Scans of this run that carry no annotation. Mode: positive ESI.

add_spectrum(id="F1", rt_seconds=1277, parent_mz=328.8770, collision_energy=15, peakList=[(112.8967, 41), (143.9050, 53), (190.8488, 39), (196.0042, 46), (196.8773, 32), (232.8328, 49), (235.8496, 58), (248.8958, 38), (249.8321, 100), (249.8534, 31), (250.8338, 36), (259.8261, 36), (262.3192, 41), (268.3140, 42), (268.8512, 41), (269.8363, 31), (269.8969, 39), (270.8460, 84), (287.8499, 59), (288.8560, 47), (289.8390, 46), (322.2747, 32)])

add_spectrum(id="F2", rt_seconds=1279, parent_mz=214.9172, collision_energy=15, peakList=[(127.4080, 100)])

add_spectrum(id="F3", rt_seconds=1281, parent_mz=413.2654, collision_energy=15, peakList=[(120.0440, 49), (157.9196, 75), (164.8829, 52), (184.1137, 54), (232.9107, 41), (260.8063, 41), (265.8030, 40), (265.8100, 50), (281.8139, 48), (282.8089, 68), (282.8200, 56), (283.8200, 100), (300.7945, 40), (303.0321, 44), (322.7895, 43), (326.7985, 40), (352.7655, 40), (353.8326, 48), (353.8548, 43), (355.8096, 40), (384.9573, 41), (413.2635, 68)])

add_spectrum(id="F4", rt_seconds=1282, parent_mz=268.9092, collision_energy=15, peakList=[(136.9039, 24), (140.9590, 29), (162.9099, 49), (171.8607, 100), (171.8645, 75), (176.9074, 39), (179.9090, 38), (187.8535, 25), (189.0477, 32), (189.9385, 26), (192.8741, 56), (192.8810, 22), (194.9681, 33), (195.9092, 24), (200.8931, 28), (204.9027, 35), (209.8761, 42), (212.2353, 28), (226.9199, 49), (228.9026, 26), (235.8573, 24), (252.8623, 44)])

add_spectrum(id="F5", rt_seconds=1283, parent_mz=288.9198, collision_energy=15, peakList=[(107.0728, 47), (128.8726, 79), (148.9156, 45), (169.0352, 62), (171.8565, 47), (190.8490, 53), (192.8712, 85), (194.8733, 72), (200.8382, 47), (201.8949, 53), (204.8338, 49), (210.8825, 83), (211.8818, 74), (212.8697, 74), (212.8814, 51), (214.0022, 44), (215.1173, 53), (228.8821, 77), (229.8588, 77), (232.8246, 49), (233.8295, 100), (277.0916, 57)])

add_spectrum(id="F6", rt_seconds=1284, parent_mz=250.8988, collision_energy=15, peakList=[(118.9343, 67), (130.9114, 45), (131.8951, 36), (132.9043, 62), (133.8768, 69), (135.0421, 36), (145.0901, 76), (149.9132, 38), (150.9143, 100), (157.9048, 36), (166.9325, 50), (167.9204, 47), (173.8704, 36), (180.0024, 43), (184.9247, 40), (198.9848, 33), (200.8868, 74), (200.9194, 48), (208.8541, 40), (212.8835, 55), (231.8667, 36), (239.1658, 55)])

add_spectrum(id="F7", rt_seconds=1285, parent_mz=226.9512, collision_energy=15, peakList=[(112.9255, 35), (132.9037, 100), (135.9081, 32), (150.9121, 17), (150.9184, 19), (151.9174, 79), (151.9235, 31), (152.9032, 43), (155.8912, 24), (157.8892, 22), (158.8996, 21), (162.9380, 19), (167.9122, 12), (167.9171, 43), (170.0099, 44), (170.0598, 25), (182.9347, 29), (191.8648, 26), (192.9139, 21), (202.0805, 29)])

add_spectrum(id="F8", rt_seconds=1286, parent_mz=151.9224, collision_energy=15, peakList=[(107.0213, 65), (114.8127, 100)])

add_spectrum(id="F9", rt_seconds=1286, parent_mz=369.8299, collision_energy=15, peakList=[(135.0697, 29), (136.0385, 27), (170.0916, 100), (173.1431, 27), (178.9043, 53), (212.8834, 56), (214.8278, 35), (233.8297, 74), (238.8721, 28), (249.8311, 32), (251.8286, 24), (255.7906, 28), (256.8141, 41), (256.8473, 26), (264.8099, 31), (283.8439, 42), (287.8475, 44), (295.0089, 53), (308.2836, 49), (309.8036, 44), (310.7968, 26), (310.8121, 33)])

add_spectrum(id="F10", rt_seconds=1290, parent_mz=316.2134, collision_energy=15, peakList=[(110.9725, 51), (141.0529, 47), (173.8712, 47), (175.8336, 88), (189.8689, 47), (192.8695, 74), (196.8372, 49), (207.9042, 47), (209.8373, 65), (210.8695, 60), (211.8839, 44), (214.8293, 100), (214.8602, 44), (224.8038, 46), (230.9999, 79), (236.8260, 63), (236.8513, 70), (250.8825, 53), (253.8947, 51), (271.8552, 51), (279.8628, 47), (282.8774, 58)])

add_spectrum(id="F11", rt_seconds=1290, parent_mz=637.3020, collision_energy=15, peakList=[(145.9080, 76), (152.0549, 47), (225.0126, 51), (251.0690, 69), (300.1814, 58), (337.1635, 69), (362.7148, 76), (390.7978, 47), (392.9006, 89), (458.7970, 47), (469.0155, 64), (530.7833, 47), (536.7814, 44), (545.7424, 87), (550.7098, 100), (571.7435, 44), (574.6842, 67), (575.6382, 62), (593.7021, 47), (602.6376, 44), (609.1643, 53), (610.7866, 49)])

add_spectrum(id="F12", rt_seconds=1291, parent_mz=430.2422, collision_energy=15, peakList=[(177.8602, 46), (204.8335, 40), (226.8055, 50), (236.9085, 67), (256.7538, 50), (271.9718, 54), (274.8525, 71), (289.8607, 81), (297.8182, 50), (309.9768, 44), (322.9064, 46), (323.7657, 52), (328.1977, 65), (338.8319, 56), (338.8541, 65), (351.7610, 100), (352.7209, 52), (362.9155, 65), (367.8303, 46), (371.7980, 79), (392.8101, 44), (396.7831, 48)])

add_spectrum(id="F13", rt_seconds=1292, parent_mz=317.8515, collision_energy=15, peakList=[(136.0641, 36), (171.8710, 58), (172.8586, 36), (178.0642, 42), (180.8712, 36), (190.2108, 74), (191.1752, 57), (192.8225, 43), (220.9961, 47), (232.8338, 92), (234.8344, 50), (235.8672, 38), (237.8260, 43), (242.0690, 49), (248.8837, 55), (258.0493, 75), (258.1631, 43), (260.8909, 60), (274.1979, 100), (280.8297, 58), (282.8351, 36), (283.8472, 58)])

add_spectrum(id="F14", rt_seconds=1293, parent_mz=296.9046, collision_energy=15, peakList=[(127.8869, 24), (169.8639, 31), (171.8588, 100), (174.0765, 20), (175.8347, 27), (188.9218, 18), (189.8681, 96), (190.8566, 25), (192.8741, 27), (192.9287, 20), (194.8797, 19), (197.2331, 18), (204.8823, 19), (207.8590, 22), (207.8782, 54), (209.8749, 55), (211.8699, 18), (226.0318, 31), (227.8823, 33), (229.8931, 38), (255.8744, 19), (261.8557, 43)])

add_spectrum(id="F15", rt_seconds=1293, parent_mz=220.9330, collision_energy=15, peakList=[(100.9253, 19), (119.9669, 30), (132.9025, 100), (132.9167, 23), (133.9115, 23), (134.9098, 16), (134.9216, 19), (135.9258, 30), (143.0886, 11), (149.9085, 19), (150.9170, 28), (151.9205, 15), (161.0966, 15), (172.0376, 19), (180.9198, 11), (182.9679, 20)])

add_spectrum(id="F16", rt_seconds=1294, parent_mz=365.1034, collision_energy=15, peakList=[(136.0635, 31), (144.9308, 65), (155.0039, 29), (156.8895, 27), (172.8670, 38), (190.8934, 26), (198.0854, 31), (201.1251, 27), (208.8256, 29), (218.8578, 44), (231.7745, 48), (256.8518, 45), (279.8737, 31), (287.8528, 34), (289.8312, 52), (289.8400, 39), (290.9879, 35), (300.8438, 100), (300.8975, 39), (301.8399, 39), (331.7794, 36), (365.1060, 96)])

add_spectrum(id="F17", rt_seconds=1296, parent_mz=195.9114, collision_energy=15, peakList=[(100.0582, 36), (104.9614, 56), (139.9509, 23), (140.9685, 36), (144.0952, 30), (171.9421, 100), (191.1740, 36)])

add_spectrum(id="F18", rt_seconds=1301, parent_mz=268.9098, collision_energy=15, peakList=[(115.0562, 27), (139.9241, 22), (140.9595, 21), (151.8933, 29), (156.9752, 31), (172.8959, 36), (180.9213, 26), (191.8653, 21), (192.8704, 100), (194.8797, 28), (194.9224, 37), (198.9309, 25), (206.9983, 21), (207.8830, 22), (209.8723, 22), (210.8738, 60), (212.8681, 28), (212.8830, 49), (213.9126, 43), (222.9173, 24), (227.9282, 33), (228.0969, 49)])

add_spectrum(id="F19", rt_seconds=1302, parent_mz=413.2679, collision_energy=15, peakList=[(140.0683, 33), (182.9283, 28), (203.9751, 37), (260.8488, 30), (265.7978, 27), (265.8063, 100), (266.8021, 51), (282.8162, 30), (290.8084, 32), (296.7608, 29), (301.1462, 62), (303.8430, 33), (303.8849, 42), (306.7676, 34), (311.7948, 89), (312.8879, 30), (324.8561, 30), (325.8077, 52), (350.7726, 28), (355.8080, 97), (358.7641, 35), (393.8322, 34)])

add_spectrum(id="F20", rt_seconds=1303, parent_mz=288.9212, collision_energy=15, peakList=[(132.9075, 63), (146.9378, 27), (151.8983, 24), (157.8696, 22), (175.9601, 34), (191.8664, 31), (193.8772, 35), (208.0177, 36), (208.8461, 36), (208.8618, 34), (211.8629, 55), (212.8718, 77), (213.8666, 25), (217.8365, 28), (217.8430, 32), (226.8306, 23), (226.8710, 29), (229.0339, 25), (229.8524, 37), (229.8783, 100), (231.1395, 23), (232.8874, 21)])

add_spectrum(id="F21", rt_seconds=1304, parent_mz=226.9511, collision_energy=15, peakList=[(111.8926, 59), (120.9528, 41), (127.0523, 73), (133.0631, 51), (133.9115, 34), (134.9023, 51), (139.8653, 34), (140.1662, 37), (149.9049, 46), (149.9279, 54), (150.9062, 46), (155.9720, 54), (156.8911, 34), (157.8931, 46), (167.8718, 37), (167.9190, 34), (170.8637, 100), (171.8515, 46), (183.0796, 98), (184.0972, 37), (192.8730, 41), (194.9100, 63)])

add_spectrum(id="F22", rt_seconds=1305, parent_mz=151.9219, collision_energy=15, peakList=[(118.9190, 100)])

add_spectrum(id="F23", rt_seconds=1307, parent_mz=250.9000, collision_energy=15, peakList=[(132.9024, 64), (132.9062, 78), (136.0571, 87), (168.9262, 55), (171.8595, 77), (172.8694, 52), (184.9355, 100)])

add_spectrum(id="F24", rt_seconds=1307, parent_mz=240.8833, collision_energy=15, peakList=[(138.1273, 67), (152.0551, 96), (180.9243, 100), (220.2027, 58)])

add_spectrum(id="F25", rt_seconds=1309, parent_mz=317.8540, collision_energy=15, peakList=[(110.0611, 84), (113.8831, 37), (116.9324, 65), (134.9378, 42), (136.0624, 58), (150.9304, 48), (151.1372, 63), (154.8897, 58), (159.9316, 44), (193.8449, 47), (194.9223, 51), (203.0729, 47), (220.8874, 67), (229.8610, 40), (230.8706, 49), (232.8286, 49), (238.0964, 79), (250.8409, 47), (254.8744, 100), (280.8583, 60), (304.8076, 53), (305.0901, 47)])

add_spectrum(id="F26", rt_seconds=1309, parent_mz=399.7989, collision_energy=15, peakList=[(182.8940, 80), (206.9299, 51), (235.8488, 51), (240.8746, 80), (260.8305, 56), (264.7922, 58), (264.8064, 56), (268.8693, 51), (271.8477, 51), (274.8959, 62), (278.8366, 49), (281.8453, 56), (288.8474, 53), (289.8176, 51), (294.7982, 51), (311.8427, 49), (312.8166, 100), (326.8092, 71), (334.7881, 49), (355.8435, 58), (366.7940, 64), (371.8036, 64)])

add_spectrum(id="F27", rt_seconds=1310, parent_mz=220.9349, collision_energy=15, peakList=[(108.0856, 63), (122.9504, 46), (129.8744, 40), (132.9021, 69), (133.9108, 100), (137.0051, 43), (156.9200, 71), (163.0431, 54), (173.0799, 56), (190.9274, 62)])

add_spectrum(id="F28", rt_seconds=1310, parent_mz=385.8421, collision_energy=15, peakList=[(122.0530, 83), (140.0724, 66), (174.9943, 41), (222.8451, 42), (225.9033, 46), (228.8560, 63), (232.7954, 48), (249.8380, 39), (254.8432, 77), (272.9593, 59), (274.8543, 76), (275.8628, 100), (277.8355, 77), (297.8499, 57), (298.7899, 52), (320.8522, 48), (322.8314, 68), (330.7521, 74), (332.8308, 61), (339.8346, 59), (369.8290, 57), (369.8432, 96)])

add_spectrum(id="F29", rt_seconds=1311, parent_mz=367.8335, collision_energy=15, peakList=[(101.1346, 36), (136.0598, 43), (173.8710, 38), (189.8735, 57), (198.1230, 64), (204.8370, 51), (218.8862, 36), (224.8368, 46), (234.8694, 48), (236.8610, 61), (248.8186, 43), (248.8318, 100), (250.8409, 38), (291.8269, 38), (293.7968, 36), (294.7800, 43), (295.1915, 44), (305.8462, 44), (309.8035, 62), (310.0373, 36), (330.8396, 52), (342.7235, 43)])

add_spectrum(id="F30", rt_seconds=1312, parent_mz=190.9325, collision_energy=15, peakList=[(107.0456, 21), (117.9333, 19), (132.8996, 14), (132.9045, 100), (134.8915, 32), (134.8997, 27), (134.9907, 19), (135.0400, 29), (135.0447, 20), (148.9178, 23), (150.9177, 27), (168.9212, 39)])

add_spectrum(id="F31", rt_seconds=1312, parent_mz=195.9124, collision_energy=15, peakList=[(105.0819, 69), (120.9221, 81), (120.9529, 100), (130.9114, 52), (148.9122, 84), (152.0043, 69), (156.8915, 47), (158.1028, 59)])

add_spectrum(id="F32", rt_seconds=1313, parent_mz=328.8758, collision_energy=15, peakList=[(141.9563, 23), (152.8778, 17), (165.8875, 20), (168.0019, 22), (174.8580, 27), (188.8315, 26), (192.8697, 18), (199.8784, 23), (209.8755, 40), (212.8720, 18), (216.8554, 23), (217.8504, 23), (232.8281, 66), (236.8592, 20), (237.8295, 24), (249.8304, 100), (250.8441, 53), (265.8460, 19), (268.8383, 21), (270.8464, 89), (272.8487, 31), (287.8462, 44)])

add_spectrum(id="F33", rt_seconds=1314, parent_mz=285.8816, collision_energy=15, peakList=[(109.1021, 13), (111.8963, 5), (120.9413, 6), (127.8849, 11), (128.8740, 18), (140.8972, 5), (165.9099, 6), (180.8637, 6), (187.8505, 6), (189.9835, 6), (192.8708, 20), (194.9285, 6), (209.8758, 100), (210.0814, 5), (211.8785, 7), (217.0792, 7), (226.8997, 13), (227.8829, 14), (231.8667, 5), (234.9432, 5), (250.8983, 11), (252.9394, 6)])

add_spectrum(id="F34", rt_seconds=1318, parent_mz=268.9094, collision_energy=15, peakList=[(119.0617, 56), (143.9070, 39), (145.0768, 98), (160.9149, 58), (171.8601, 100), (187.8483, 41), (189.8721, 60), (192.8716, 43), (192.8771, 34), (192.8864, 36), (194.9965, 70), (197.0712, 66), (206.9018, 94), (208.8848, 42), (209.8719, 38), (210.8830, 38), (210.8996, 62), (210.9265, 36), (224.9022, 46), (225.8770, 46), (233.8565, 55), (233.8619, 42)])

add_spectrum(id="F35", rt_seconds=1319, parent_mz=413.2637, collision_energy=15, peakList=[(112.9594, 50), (137.0636, 59), (154.8975, 37), (172.8644, 34), (218.8727, 39), (222.8424, 34), (260.7707, 81), (260.7967, 44), (265.7935, 35), (266.7986, 60), (280.8475, 39), (281.8079, 32), (289.8185, 52), (323.8337, 52), (330.8175, 34), (339.1254, 34), (340.8574, 52), (355.8067, 100), (367.7910, 37), (369.8309, 37), (398.7887, 37), (413.2672, 87)])

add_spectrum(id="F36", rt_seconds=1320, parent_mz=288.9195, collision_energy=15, peakList=[(116.9300, 40), (132.9019, 43), (136.8736, 35), (136.9330, 29), (140.9102, 29), (162.8805, 37), (170.9272, 30), (200.8383, 28), (202.8900, 35), (209.8746, 45), (212.8663, 54), (212.8793, 37), (218.8475, 31), (221.8548, 35), (228.8854, 30), (229.8716, 100), (232.9039, 45), (245.8951, 32), (246.9002, 40), (255.8800, 36), (265.9691, 40), (280.9911, 33)])

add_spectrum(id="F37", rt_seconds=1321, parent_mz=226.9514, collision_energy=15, peakList=[(111.8894, 44), (112.8976, 100), (112.9212, 59), (127.1111, 56), (132.9039, 97), (147.9240, 49), (148.9126, 49), (149.9035, 49), (149.9093, 100), (150.9066, 97), (154.8929, 49), (154.9316, 56), (156.8872, 47), (156.8926, 76), (167.9097, 49), (168.9246, 38), (169.8765, 38), (193.8880, 41)])

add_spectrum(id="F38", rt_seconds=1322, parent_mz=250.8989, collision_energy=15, peakList=[(116.9111, 33), (133.9139, 100), (135.9093, 32), (142.9100, 32), (149.9035, 41), (151.9037, 29), (151.9188, 41), (152.0657, 27), (153.8769, 33), (155.8613, 32), (158.8917, 36), (167.9179, 30), (168.8763, 36), (172.8661, 29), (172.8924, 29), (177.1717, 24), (178.0815, 29), (190.9337, 30), (193.7814, 27), (193.9168, 39), (216.0065, 48), (219.1774, 27)])

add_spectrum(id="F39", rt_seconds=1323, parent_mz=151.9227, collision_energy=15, peakList=[(125.2779, 90), (134.9948, 100)])

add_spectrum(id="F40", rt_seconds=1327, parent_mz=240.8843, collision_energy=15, peakList=[(155.8622, 55), (190.0734, 45), (194.9084, 52), (198.1022, 100), (217.9940, 67)])

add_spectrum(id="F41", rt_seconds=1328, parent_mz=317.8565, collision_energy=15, peakList=[(126.9412, 32), (132.9409, 37), (135.9171, 37), (140.0217, 37), (140.8708, 32), (143.8427, 66), (174.8737, 100), (191.8291, 32), (194.8710, 32), (196.8555, 39), (204.8918, 39), (209.8629, 44), (212.8664, 32), (214.8280, 59), (221.1295, 46), (228.8824, 44), (248.8684, 54), (251.8411, 39), (255.8057, 69), (259.8199, 32), (278.0930, 39), (297.7437, 42)])

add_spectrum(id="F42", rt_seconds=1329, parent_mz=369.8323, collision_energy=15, peakList=[(130.9311, 62), (158.9263, 82), (161.8680, 45), (190.9619, 49), (204.9067, 39), (211.8649, 37), (222.8752, 82), (248.8236, 100), (249.8398, 64), (254.8626, 37), (267.8465, 86), (269.8019, 37), (270.8556, 41), (277.8124, 43), (284.8562, 41), (291.2937, 79), (294.7914, 37), (296.3507, 54), (312.8264, 67), (314.2783, 51), (314.8753, 41), (334.7700, 75)])

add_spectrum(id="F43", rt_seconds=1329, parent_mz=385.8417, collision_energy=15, peakList=[(136.0612, 100), (136.9429, 44), (170.2224, 53), (201.9042, 47), (212.8558, 37), (220.8340, 40), (226.8932, 86), (239.9069, 39), (240.8562, 40), (242.7936, 37), (242.8885, 37), (255.8534, 49), (256.8415, 79), (256.8535, 88), (264.7984, 71), (277.2513, 46), (294.8327, 42), (311.8267, 56), (320.1175, 60), (326.7996, 54), (370.2925, 51), (371.8049, 65)])

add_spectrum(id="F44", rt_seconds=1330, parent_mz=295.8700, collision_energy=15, peakList=[(116.9324, 13), (135.1308, 21), (155.8431, 17), (155.8944, 13), (164.8989, 14), (169.8658, 33), (171.8603, 100), (173.8772, 17), (181.8410, 25), (189.8715, 78), (192.8684, 21), (198.8694, 14), (199.0266, 27), (204.8324, 18), (209.8767, 13), (212.2564, 16), (217.8789, 23), (227.8788, 21), (232.8558, 13), (251.8666, 19), (254.8968, 17), (255.8779, 36)])

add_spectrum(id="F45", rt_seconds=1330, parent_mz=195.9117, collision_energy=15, peakList=[(115.0869, 69), (122.9396, 47), (138.9528, 47), (138.9610, 62), (139.8667, 97), (140.9596, 53), (154.9198, 66), (157.0510, 47), (158.0953, 100)])

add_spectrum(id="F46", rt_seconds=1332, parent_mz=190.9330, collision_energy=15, peakList=[(107.0473, 79), (110.8850, 20), (121.9721, 43), (132.8831, 18), (132.9027, 100), (133.9521, 20), (134.9038, 54), (135.0446, 39), (141.0287, 57), (150.9120, 39), (150.9166, 67), (152.0603, 34), (178.0780, 25)])

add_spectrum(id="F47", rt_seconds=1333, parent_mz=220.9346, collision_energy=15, peakList=[(128.9099, 24), (132.9010, 29), (133.1742, 32), (133.9086, 68), (133.9149, 100), (134.9075, 37), (149.9280, 33), (151.9216, 24), (152.9008, 47), (156.9037, 28), (157.8991, 68), (205.0805, 34)])

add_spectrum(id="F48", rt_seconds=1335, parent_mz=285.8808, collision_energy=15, peakList=[(128.8714, 22), (150.9196, 55), (171.9815, 20), (172.8594, 36), (174.1346, 19), (175.0004, 25), (175.1141, 17), (177.8771, 19), (189.0262, 29), (191.8648, 29), (192.8714, 62), (194.8643, 16), (209.8720, 43), (210.8791, 100), (211.8407, 36), (218.0012, 26), (222.8408, 16), (227.8816, 98), (229.8763, 30), (247.8765, 33), (267.8490, 24), (281.8474, 19)])

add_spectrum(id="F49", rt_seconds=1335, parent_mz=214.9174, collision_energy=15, peakList=[(121.9906, 100), (133.9104, 64)])

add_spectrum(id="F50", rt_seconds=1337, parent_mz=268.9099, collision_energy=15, peakList=[(112.0762, 100), (131.0841, 32), (132.9017, 24), (135.0030, 30), (136.8757, 56), (168.0799, 45), (171.8603, 45), (187.8729, 39), (189.8700, 61), (189.8842, 46), (192.8668, 38), (195.9059, 24), (198.8461, 38), (198.9303, 41), (209.8934, 42), (210.8792, 24), (212.8795, 24), (223.8548, 38), (224.9090, 24), (226.8758, 24), (228.8955, 36), (254.9455, 32)])

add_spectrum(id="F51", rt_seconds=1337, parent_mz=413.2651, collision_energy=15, peakList=[(162.1454, 58), (163.9371, 37), (204.8309, 38), (245.7675, 42), (245.8322, 55), (252.8332, 37), (258.8233, 37), (259.3023, 58), (262.7657, 37), (262.8008, 67), (269.1553, 65), (282.8007, 45), (288.9221, 42), (306.7661, 55), (312.1355, 43), (326.8065, 53), (327.8028, 100), (328.8669, 38), (356.8075, 45), (388.8782, 53), (399.7929, 58), (413.2653, 72)])

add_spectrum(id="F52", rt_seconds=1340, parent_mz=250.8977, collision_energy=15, peakList=[(118.9209, 28), (123.0803, 21), (132.9030, 100), (133.9122, 18), (133.9319, 19), (134.9100, 19), (134.9150, 20), (149.9016, 25), (149.9061, 34), (150.9138, 18), (154.0803, 31), (162.9026, 18), (167.9167, 58), (171.8652, 20), (172.8597, 19), (184.9166, 19), (186.2352, 18), (187.8238, 18), (193.1365, 24), (194.9097, 29), (209.9409, 39), (225.9729, 18)])

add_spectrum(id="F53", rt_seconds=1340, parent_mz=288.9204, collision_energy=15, peakList=[(134.8925, 63), (162.9062, 37), (177.8877, 34), (182.8862, 45), (187.0070, 35), (193.1233, 43), (209.8724, 100), (210.8764, 76), (211.1662, 51), (211.8599, 58), (211.8721, 35), (212.8395, 32), (212.8687, 69), (229.8730, 38), (229.8844, 34), (233.8256, 57), (238.7979, 42), (247.8490, 42), (252.8943, 38), (261.1243, 78), (267.8470, 34), (270.9168, 38)])

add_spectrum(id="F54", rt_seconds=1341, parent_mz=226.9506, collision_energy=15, peakList=[(118.9204, 11), (120.9557, 15), (132.9059, 100), (133.9104, 12), (135.9044, 13), (144.1391, 13), (149.9040, 12), (150.9147, 54), (151.0679, 11), (152.1647, 28), (152.9625, 24), (156.8863, 44), (167.9148, 11), (171.8572, 12), (179.9200, 20), (186.0602, 11), (191.9317, 11), (194.9103, 16)])

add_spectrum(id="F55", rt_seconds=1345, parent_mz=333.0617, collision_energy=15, peakList=[(127.9946, 40), (134.9989, 54), (149.9030, 44), (150.9164, 100), (152.9546, 50), (162.8747, 38), (172.8925, 46), (186.8462, 38), (193.8465, 44), (204.8307, 38), (233.8354, 48), (233.9192, 42), (242.8948, 44), (248.8889, 56), (250.8374, 100), (267.8410, 48), (268.8583, 56), (273.8628, 54), (284.0576, 60), (287.2047, 38), (296.8624, 50), (314.2045, 44)])

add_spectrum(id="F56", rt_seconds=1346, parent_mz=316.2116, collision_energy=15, peakList=[(140.9183, 25), (156.8858, 24), (166.9665, 57), (191.8445, 43), (216.8224, 21), (216.8464, 29), (217.8606, 23), (222.2185, 53), (228.8990, 30), (232.8441, 23), (233.2486, 21), (233.8366, 100), (234.8457, 24), (242.8730, 45), (248.8828, 22), (251.8498, 28), (260.8841, 31), (266.7903, 29), (282.8052, 28), (282.8786, 62), (297.0735, 68), (301.1131, 21)])

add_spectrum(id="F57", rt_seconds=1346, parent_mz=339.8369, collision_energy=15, peakList=[(116.9342, 59), (144.9313, 55), (173.8715, 40), (193.1358, 52), (198.0152, 59), (212.8528, 73), (214.8309, 59), (220.8327, 52), (228.9458, 43), (233.8328, 57), (240.9032, 61), (245.8532, 43), (246.8692, 55), (261.8482, 70), (262.8874, 100), (267.1033, 43), (268.8670, 73), (276.8197, 39), (279.8665, 61), (283.8403, 43), (307.8029, 50), (314.9254, 41)])

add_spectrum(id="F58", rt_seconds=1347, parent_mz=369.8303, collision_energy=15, peakList=[(167.8500, 86), (206.9036, 51), (212.8252, 42), (224.1394, 34), (230.9152, 69), (233.0859, 100), (235.1465, 36), (240.9167, 34), (265.8080, 59), (267.8382, 34), (268.8159, 54), (270.8499, 47), (271.1029, 34), (271.7871, 54), (279.7927, 34), (287.8519, 36), (290.8533, 34), (306.8181, 41), (311.2903, 46), (323.3309, 41), (332.8303, 41), (336.8551, 41)])

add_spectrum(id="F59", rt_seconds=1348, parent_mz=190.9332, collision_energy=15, peakList=[(105.9647, 30), (107.0488, 100), (107.0655, 44), (128.1108, 30), (128.9222, 26), (128.9769, 36), (132.8972, 42), (132.9014, 81), (132.9088, 75), (135.0431, 90), (150.9119, 31), (189.2371, 43)])

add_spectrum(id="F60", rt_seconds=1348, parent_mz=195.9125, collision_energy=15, peakList=[(106.9529, 53), (125.9455, 100), (133.9120, 50), (138.9648, 53), (154.0354, 37), (167.1171, 58)])

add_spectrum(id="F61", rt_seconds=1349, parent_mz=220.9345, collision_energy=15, peakList=[(102.0356, 55), (123.1157, 62), (125.9182, 50), (129.8985, 38), (130.9099, 90), (132.9033, 100), (133.9102, 71), (133.9217, 95), (134.9176, 55), (137.1095, 67), (148.0898, 67), (149.9039, 48), (150.9157, 50), (151.9228, 49), (168.9274, 35), (169.8599, 38), (171.8970, 58), (177.0648, 62), (178.0754, 59), (190.0777, 55), (197.9056, 67), (204.0925, 67)])

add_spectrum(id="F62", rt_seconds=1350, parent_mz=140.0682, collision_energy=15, peakList=[(124.2784, 100)])

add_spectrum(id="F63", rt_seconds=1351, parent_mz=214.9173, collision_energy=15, peakList=[(114.9668, 51), (128.0658, 46), (136.9023, 53), (140.9151, 49), (140.9206, 100), (160.9230, 37), (175.8628, 35), (177.1213, 51), (177.8989, 83), (178.8610, 53)])

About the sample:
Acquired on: Waters SYNAPT G2-S
